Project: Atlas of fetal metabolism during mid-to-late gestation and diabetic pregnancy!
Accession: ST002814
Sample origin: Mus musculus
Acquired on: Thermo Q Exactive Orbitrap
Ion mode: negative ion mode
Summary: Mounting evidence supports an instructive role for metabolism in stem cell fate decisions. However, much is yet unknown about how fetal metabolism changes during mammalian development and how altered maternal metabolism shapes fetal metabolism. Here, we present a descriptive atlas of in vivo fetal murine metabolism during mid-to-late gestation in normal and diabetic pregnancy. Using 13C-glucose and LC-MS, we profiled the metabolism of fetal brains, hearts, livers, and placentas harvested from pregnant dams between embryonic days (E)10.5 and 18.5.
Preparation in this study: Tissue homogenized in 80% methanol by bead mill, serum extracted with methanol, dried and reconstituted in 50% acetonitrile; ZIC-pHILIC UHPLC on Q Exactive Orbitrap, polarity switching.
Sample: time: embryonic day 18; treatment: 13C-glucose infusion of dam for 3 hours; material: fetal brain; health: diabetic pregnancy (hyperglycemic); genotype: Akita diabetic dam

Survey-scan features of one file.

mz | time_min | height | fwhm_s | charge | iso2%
282.9024 | 19.99 | 2.1e4 | 45 | - | -
310.8844 | 19.99 | 1.5e4 | 53 | - | -
492.7895 | 19.99 | 1.2e4 | 25 | - | -
458.8000 | 19.99 | 1.2e4 | 63 | - | -
244.9051 | 20.04 | 1.3e5 | 46 | - | -
358.8461 | 20.04 | 1.6e4 | 28 | - | -
174.9170 | 20.04 | 1.6e4 | 46 | - | -
432.8143 | 20.04 | 1.5e4 | 32 | - | -
240.8891 | 20.04 | 1.3e4 | 46 | - | -
238.8881 | 20.10 | 5.5e4 | 63 | - | -
370.8516 | 20.10 | 4.1e4 | 49 | - | -
330.8589 | 20.10 | 3.4e4 | 42 | - | -
392.8337 | 20.10 | 2.3e4 | 46 | - | -
304.8599 | 20.10 | 2.2e4 | 42 | - | -
292.8744 | 20.10 | 1.5e4 | 56 | - | -
322.8703 | 20.10 | 1.4e4 | 42 | - | -
476.8159 | 20.10 | 1.2e4 | 63 | - | -
310.8768 | 20.16 | 5.7e4 | 56 | - | -
288.8945 | 20.16 | 3.2e4 | 178 | - | -
327.9841 | 20.16 | 1.5e4 | 53 | - | -
103.9975 | 20.16 | 1.4e4 | 219 | - | -
430.8178 | 20.22 | 1.3e4 | 126 | - | -
350.8693 | 20.28 | 2.5e4 | 60 | - | -
183.0274 | 20.34 | 9.3e4 | 21 | - | -
536.7819 | 20.34 | 1.5e4 | 70 | - | -
416.8410 | 20.34 | 1.5e4 | 73 | - | -
272.9213 | 20.34 | 1.3e4 | 123 | - | -
300.9160 | 20.40 | 1.3e4 | 164 | - | -
182.9965 | 20.45 | 3.0e4 | 70 | - | -
78.9576 | 20.45 | 2.0e4 | 230 | - | -
171.9590 | 20.45 | 1.4e4 | 177 | - | -
266.9286 | 20.51 | 2.1e4 | 168 | - | -
260.9230 | 20.58 | 1.4e4 | 157 | - | -
182.8967 | 20.63 | 1.0e5 | 105 | - | -
182.9374 | 20.63 | 9.2e4 | 63 | - | -
184.9515 | 20.63 | 2.5e4 | 130 | - | -
118.9501 | 20.63 | 1.7e4 | 177 | - | -
336.8671 | 20.69 | 3.6e4 | 184 | - | -
158.9426 | 20.69 | 2.4e4 | 167 | - | -
133.0169 | 20.69 | 1.4e4 | 212 | - | -
520.8077 | 20.69 | 1.4e4 | 177 | - | -
276.9007 | 20.75 | 2.3e4 | 164 | - | -
224.9145 | 20.75 | 1.6e4 | 147 | - | -
300.9033 | 20.75 | 1.4e4 | 177 | - | -
183.0275 | 20.80 | 9.8e4 | 21 | - | -
200.9563 | 20.80 | 5.7e4 | 168 | - | -
178.9744 | 20.80 | 2.4e4 | 171 | - | -
312.9012 | 20.80 | 1.5e4 | 157 | - | -
182.9348 | 20.87 | 9.9e4 | 46 | - | -
182.9874 | 20.87 | 8.8e4 | 49 | - | -
320.8901 | 20.87 | 1.4e4 | 140 | - | -
94.9823 | 20.87 | 1.2e4 | 73 | - | -
140.9767 | 20.92 | 9.2e4 | 188 | - | -
254.9303 | 20.92 | 1.9e4 | 150 | - | -
194.9513 | 20.98 | 1.3e5 | 164 | - | -
354.8776 | 20.98 | 7.8e4 | 177 | 1 | -
154.9709 | 20.98 | 3.6e4 | 164 | - | -
173.9689 | 20.98 | 1.5e4 | 195 | - | -
460.8418 | 20.98 | 1.3e4 | 153 | - | -
296.8818 | 21.04 | 1.7e4 | 164 | - | -
328.8869 | 21.04 | 1.4e4 | 161 | - | -
332.8954 | 21.10 | 5.4e4 | 177 | - | -
294.9108 | 21.10 | 4.6e4 | 167 | - | -
329.9236 | 21.10 | 3.3e4 | 180 | - | -
198.9484 | 21.10 | 1.9e4 | 168 | - | -
316.8917 | 21.10 | 1.6e4 | 178 | - | -
342.8718 | 21.16 | 1.3e4 | 143 | - | -
183.0296 | 21.21 | 9.8e4 | 73 | - | -
234.9440 | 21.21 | 3.1e4 | 164 | - | -
252.9433 | 21.21 | 2.7e4 | 164 | - | -
176.9408 | 21.21 | 2.4e4 | 161 | - | -
182.9819 | 21.21 | 2.1e4 | 49 | - | -
410.8344 | 21.21 | 1.4e4 | 174 | - | -
314.8851 | 21.27 | 1.2e5 | 184 | - | -
160.9635 | 21.27 | 2.6e4 | 168 | - | -
182.9261 | 21.27 | 1.7e4 | 91 | - | -
254.9184 | 21.33 | 1.8e5 | 170 | - | -
376.8596 | 21.33 | 4.1e4 | 171 | - | -
315.8846 | 21.33 | 2.3e4 | 170 | - | -
292.9156 | 21.33 | 2.2e4 | 147 | - | -
394.8590 | 21.33 | 1.3e4 | 167 | - | -
156.9070 | 21.39 | 1.2e4 | 229 | - | -
143.9142 | 21.44 | 1.4e4 | 133 | - | -
185.0277 | 21.51 | 3.2e4 | 38 | - | -
194.9633 | 21.51 | 1.9e4 | 154 | - | -
372.8754 | 21.51 | 1.8e4 | 170 | - | -
134.9597 | 21.56 | 5.1e4 | 188 | - | -
182.9795 | 21.56 | 2.6e4 | 125 | - | -
316.8815 | 21.62 | 1.4e4 | 167 | - | -
154.9584 | 21.68 | 6.5e4 | 178 | - | -
134.9841 | 21.68 | 6.1e4 | 171 | - | -
255.9179 | 21.68 | 2.0e4 | 164 | - | -
245.9768 | 21.68 | 1.6e4 | 257 | - | -
94.9692 | 21.68 | 1.6e4 | 112 | - | -
372.9137 | 21.73 | 1.3e4 | 187 | - | -
256.9152 | 21.80 | 1.6e4 | 170 | - | -
123.9451 | 21.80 | 1.4e4 | 84 | - | -
232.9487 | 21.86 | 2.3e4 | 154 | - | -
232.9362 | 21.86 | 1.4e4 | 167 | - | -
330.9209 | 21.91 | 2.1e4 | 184 | - | -
